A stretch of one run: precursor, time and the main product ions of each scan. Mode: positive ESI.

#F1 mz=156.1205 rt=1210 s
<pre>
59.032 141
59.897 24
77.042 360
87.062 55
93.037 37
98.048 197
105.073 999
110.072 54
133.105 256
139.074 67
</pre>

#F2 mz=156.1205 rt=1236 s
<pre>
59.032 131
59.034 25
71.960 24
75.026 26
77.042 318
82.987 26
87.062 40
93.037 48
103.058 29
105.073 999
133.104 267
</pre>

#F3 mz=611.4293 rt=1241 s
<pre>
50.078 428
67.055 447
68.999 409
79.054 572
93.070 999
105.070 892
126.852 456
131.087 504
176.883 533
204.003 497
217.193 573
333.204 569
349.303 547
456.300 554
600.826 570
</pre>

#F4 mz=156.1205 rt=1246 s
<pre>
58.065 43
59.032 71
69.045 40
75.026 62
77.042 326
98.048 246
105.073 999
110.072 67
133.105 265
139.074 167
</pre>

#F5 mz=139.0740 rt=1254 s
<pre>
57.021 458
58.029 137
64.050 56
98.048 999
137.059 64
139.075 100
</pre>

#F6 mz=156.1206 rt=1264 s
<pre>
57.891 39
59.032 165
75.026 78
77.042 362
93.037 52
98.048 335
102.948 42
105.073 999
133.104 199
139.074 393
147.889 38
</pre>

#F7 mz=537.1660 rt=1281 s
<pre>
71.014 187
73.047 987
91.058 999
167.056 413
172.190 208
225.045 189
283.027 197
299.061 474
300.063 984
318.686 187
331.751 226
333.071 201
365.776 187
421.233 322
504.112 812
520.139 749
537.166 950
</pre>

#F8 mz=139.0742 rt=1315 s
<pre>
55.055 26
56.014 41
56.050 22
57.021 332
58.029 140
96.081 39
97.056 20
97.076 34
98.048 999
111.092 26
122.071 46
139.074 126
</pre>

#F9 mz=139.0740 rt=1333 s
<pre>
57.021 458
58.029 106
98.048 999
139.075 106
</pre>

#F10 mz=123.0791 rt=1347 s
<pre>
56.114 43
67.996 54
82.053 999
85.672 42
118.262 51
</pre>

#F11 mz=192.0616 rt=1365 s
<pre>
68.982 54
82.014 84
86.993 150
100.025 244
105.003 205
110.009 118
118.035 70
123.014 31
128.019 999
146.030 204
151.035 195
</pre>

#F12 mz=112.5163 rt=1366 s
<pre>
59.931 50
71.952 133
79.997 72
89.002 999
90.001 352
98.008 788
99.006 151
101.011 217
</pre>

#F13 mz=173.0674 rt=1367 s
<pre>
60.987 27
78.997 41
80.993 114
82.014 608
97.007 27
99.003 267
100.025 999
104.009 143
108.988 32
111.971 29
117.970 40
118.035 279
122.020 756
123.041 171
128.143 31
132.004 260
141.051 40
150.015 935
</pre>

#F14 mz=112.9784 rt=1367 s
<pre>
61.928 40
71.952 197
71.990 46
80.995 51
89.100 32
90.001 999
99.006 638
</pre>

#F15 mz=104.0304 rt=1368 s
<pre>
51.965 22
52.045 21
54.891 25
60.958 999
62.929 27
68.896 29
72.009 153
81.015 455
83.114 26
90.020 64
</pre>

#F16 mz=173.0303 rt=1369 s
<pre>
60.987 34
78.997 29
80.993 107
97.008 36
99.003 260
104.009 112
122.019 701
132.004 226
150.014 999
173.031 31
</pre>

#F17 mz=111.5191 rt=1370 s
<pre>
67.990 155
76.995 47
78.999 53
79.997 51
88.004 999
89.002 995
97.010 469
98.007 387
100.011 249
104.140 30
108.882 33
</pre>

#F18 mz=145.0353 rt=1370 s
<pre>
60.958 23
60.987 67
62.929 223
78.997 97
80.993 40
81.015 55
90.020 22
97.008 74
99.003 52
103.956 37
104.009 72
121.966 470
122.020 999
145.036 39
</pre>

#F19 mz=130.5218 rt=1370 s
<pre>
51.940 24
66.997 23
67.935 158
68.994 30
72.937 29
76.001 55
77.999 224
85.007 432
85.946 29
87.004 999
90.948 25
94.013 40
96.010 93
108.023 43
113.964 282
126.972 199
</pre>

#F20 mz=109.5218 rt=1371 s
<pre>
56.988 47
65.993 252
71.940 86
74.998 663
77.999 244
84.003 69
86.006 46
87.004 999
89.009 55
96.010 61
98.013 117
</pre>

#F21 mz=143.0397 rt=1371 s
<pre>
56.965 390
61.008 56
70.013 338
79.018 999
88.023 326
120.024 33
</pre>

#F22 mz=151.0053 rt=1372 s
<pre>
51.011 28
68.952 480
68.982 334
82.014 418
86.993 422
87.004 68
100.025 581
105.003 262
105.924 42
110.009 182
118.035 155
128.020 999
146.030 177
</pre>

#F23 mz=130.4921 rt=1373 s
<pre>
67.935 55
72.937 34
77.999 238
85.007 141
87.004 999
90.948 21
94.012 21
96.009 56
108.959 21
113.964 334
126.972 53
</pre>

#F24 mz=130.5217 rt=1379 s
<pre>
68.994 27
72.937 42
77.999 221
85.007 54
87.004 999
90.948 38
96.010 67
108.958 20
113.964 316
126.972 26
</pre>

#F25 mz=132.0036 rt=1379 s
<pre>
57.935 46
78.999 116
79.997 53
80.993 37
88.004 999
89.002 443
97.010 502
98.007 138
99.003 206
100.015 232
109.019 23
111.020 52
112.018 38
115.964 359
116.972 85
117.960 121
118.968 37
122.019 313
</pre>

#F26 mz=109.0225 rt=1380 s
<pre>
70.942 28
77.001 259
86.007 999
95.012 145
</pre>

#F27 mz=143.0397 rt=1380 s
<pre>
56.965 298
61.007 66
70.013 384
79.018 999
88.023 176
97.008 26
102.034 30
120.024 47
</pre>

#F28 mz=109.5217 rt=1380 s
<pre>
65.993 49
71.940 42
74.998 219
77.999 217
86.007 39
87.004 999
90.948 50
96.010 31
107.980 25
</pre>

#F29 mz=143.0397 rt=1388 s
<pre>
56.965 284
61.007 57
70.013 361
79.018 999
88.023 217
97.008 21
102.034 28
120.024 36
</pre>

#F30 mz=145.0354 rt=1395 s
<pre>
60.987 62
62.929 72
78.997 93
80.993 32
81.014 33
90.020 22
97.008 127
99.004 58
104.009 46
121.966 124
122.020 999
145.035 36
</pre>

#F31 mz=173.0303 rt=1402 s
<pre>
80.993 36
97.008 72
99.003 347
104.009 68
107.951 28
122.019 872
125.961 39
126.998 44
130.967 32
132.004 217
145.035 49
148.977 64
149.979 61
150.014 999
173.030 133
</pre>

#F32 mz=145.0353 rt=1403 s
<pre>
60.987 41
62.929 80
78.997 74
80.993 24
81.015 61
90.020 32
97.008 155
99.003 53
104.009 44
121.966 193
122.020 999
145.035 41
</pre>

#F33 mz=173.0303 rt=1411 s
<pre>
60.987 35
78.997 36
80.993 40
99.004 250
104.009 72
122.019 728
132.004 237
149.980 69
150.014 999
</pre>

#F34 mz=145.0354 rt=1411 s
<pre>
60.958 31
60.987 43
62.929 106
72.009 23
78.997 73
80.993 31
81.015 76
90.020 37
97.008 156
99.004 71
104.009 49
121.966 227
122.020 999
145.036 59
</pre>

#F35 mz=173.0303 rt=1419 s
<pre>
78.997 28
80.993 39
97.008 77
99.004 302
104.009 43
108.988 28
122.020 768
126.998 33
132.004 205
145.036 39
150.014 999
173.030 104
</pre>

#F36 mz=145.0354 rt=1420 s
<pre>
60.958 39
60.987 34
62.929 118
72.009 30
78.997 89
80.993 31
81.015 107
90.020 49
97.008 160
99.004 56
104.009 43
121.966 256
122.019 999
145.036 69
</pre>

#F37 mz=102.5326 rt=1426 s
<pre>
56.965 999
59.007 68
68.012 281
70.013 48
79.018 212
88.023 40
91.028 28
100.139 28
</pre>

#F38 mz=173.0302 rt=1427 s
<pre>
78.997 28
80.993 50
97.008 78
99.003 338
100.024 25
104.009 68
122.019 843
126.998 35
132.004 224
145.036 45
150.014 999
173.030 106
</pre>

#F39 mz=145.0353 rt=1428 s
<pre>
60.958 34
60.987 49
62.929 71
72.009 25
78.997 95
80.993 34
81.014 93
90.020 38
97.008 130
99.003 35
104.009 48
121.966 155
122.019 999
145.035 44
</pre>

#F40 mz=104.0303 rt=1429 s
<pre>
60.081 380
60.958 999
81.015 651
</pre>

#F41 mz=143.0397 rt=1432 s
<pre>
56.965 327
61.008 48
70.013 334
79.018 999
88.023 296
</pre>

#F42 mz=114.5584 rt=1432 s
<pre>
62.024 133
71.029 999
80.035 45
94.045 34
100.025 27
</pre>

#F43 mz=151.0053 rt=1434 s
<pre>
68.952 270
68.982 236
82.014 265
86.993 346
100.024 611
105.003 239
110.009 131
118.035 158
128.020 999
146.030 89
</pre>

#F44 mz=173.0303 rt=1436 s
<pre>
80.993 94
97.008 26
99.003 243
104.009 135
122.019 725
132.004 258
150.014 999
173.031 51
</pre>

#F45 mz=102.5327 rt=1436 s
<pre>
56.965 999
59.007 96
68.012 164
70.013 44
77.017 40
79.018 220
88.024 54
</pre>

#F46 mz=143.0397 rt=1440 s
<pre>
56.965 294
61.007 79
70.013 502
79.018 999
88.023 70
102.034 43
120.024 20
</pre>

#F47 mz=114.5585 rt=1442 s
<pre>
62.024 131
71.029 999
80.035 58
94.045 28
100.024 28
</pre>

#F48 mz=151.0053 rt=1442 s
<pre>
68.952 424
68.982 258
82.014 388
86.993 500
100.025 551
101.905 38
105.004 347
110.009 196
118.035 91
128.019 999
146.030 177
</pre>

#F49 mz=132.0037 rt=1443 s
<pre>
57.935 32
68.008 24
73.029 25
78.999 83
79.997 73
80.993 36
88.004 999
89.002 357
97.010 458
98.007 199
99.004 446
100.015 244
104.009 22
115.964 319
116.972 100
117.960 105
122.019 792
126.998 22
</pre>

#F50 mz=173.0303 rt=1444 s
<pre>
60.987 27
78.997 27
80.993 83
97.008 32
99.003 275
104.009 106
122.019 786
126.998 25
132.004 211
145.035 30
150.014 999
173.030 47
</pre>

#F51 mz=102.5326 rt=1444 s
<pre>
56.965 999
59.004 28
59.006 77
68.009 30
68.012 201
70.013 53
77.017 101
79.018 212
88.024 59
</pre>

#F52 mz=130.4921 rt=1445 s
<pre>
67.935 120
68.952 100
72.937 26
76.002 32
77.999 253
85.007 320
87.004 999
90.948 40
94.012 31
96.009 42
113.964 360
126.972 212
</pre>

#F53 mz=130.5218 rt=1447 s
<pre>
67.935 117
68.952 37
68.994 23
71.929 21
72.937 32
77.999 238
85.007 295
87.004 999
90.948 22
96.009 60
108.023 22
113.964 340
126.973 121
</pre>

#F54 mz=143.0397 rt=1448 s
<pre>
56.965 295
61.007 53
70.013 327
79.018 999
88.023 218
97.008 22
102.034 20
120.024 45
</pre>

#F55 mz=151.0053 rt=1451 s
<pre>
68.952 999
68.982 301
70.969 40
82.014 329
86.993 461
100.025 677
105.003 322
110.009 267
118.035 91
118.984 77
123.014 63
128.019 939
146.030 173
</pre>

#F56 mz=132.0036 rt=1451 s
<pre>
57.935 40
68.008 32
78.999 38
79.997 68
80.993 73
88.004 971
89.002 394
91.009 34
97.010 590
98.007 294
99.003 555
100.015 260
111.020 33
115.964 514
116.972 146
117.960 101
122.019 999
126.999 32
</pre>

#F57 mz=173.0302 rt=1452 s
<pre>
60.987 32
78.997 32
80.993 80
89.940 32
97.008 36
99.003 263
104.009 78
107.951 31
122.019 711
125.961 23
126.998 22
130.967 26
131.969 23
132.004 208
148.977 34
149.980 47
150.014 999
173.030 39
</pre>

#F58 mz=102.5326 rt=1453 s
<pre>
56.965 999
59.004 25
59.007 38
68.009 22
68.012 123
70.013 54
77.017 27
79.018 203
88.023 133
</pre>

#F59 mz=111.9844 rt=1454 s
<pre>
56.939 28
70.958 55
79.997 133
86.958 38
89.002 999
98.007 539
</pre>

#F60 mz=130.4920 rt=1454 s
<pre>
67.935 24
68.994 30
72.937 45
77.999 202
85.007 68
87.004 999
90.948 30
96.010 71
113.964 320
126.972 38
</pre>

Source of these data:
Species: Camellia sinensis
Instrument: Thermo Q-Exactive Focus
Sample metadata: factory: Yunnan Menghai Tea Factory; time: 1 years storage; material: dark tea leaves; treatment: Pu-erh tea
Data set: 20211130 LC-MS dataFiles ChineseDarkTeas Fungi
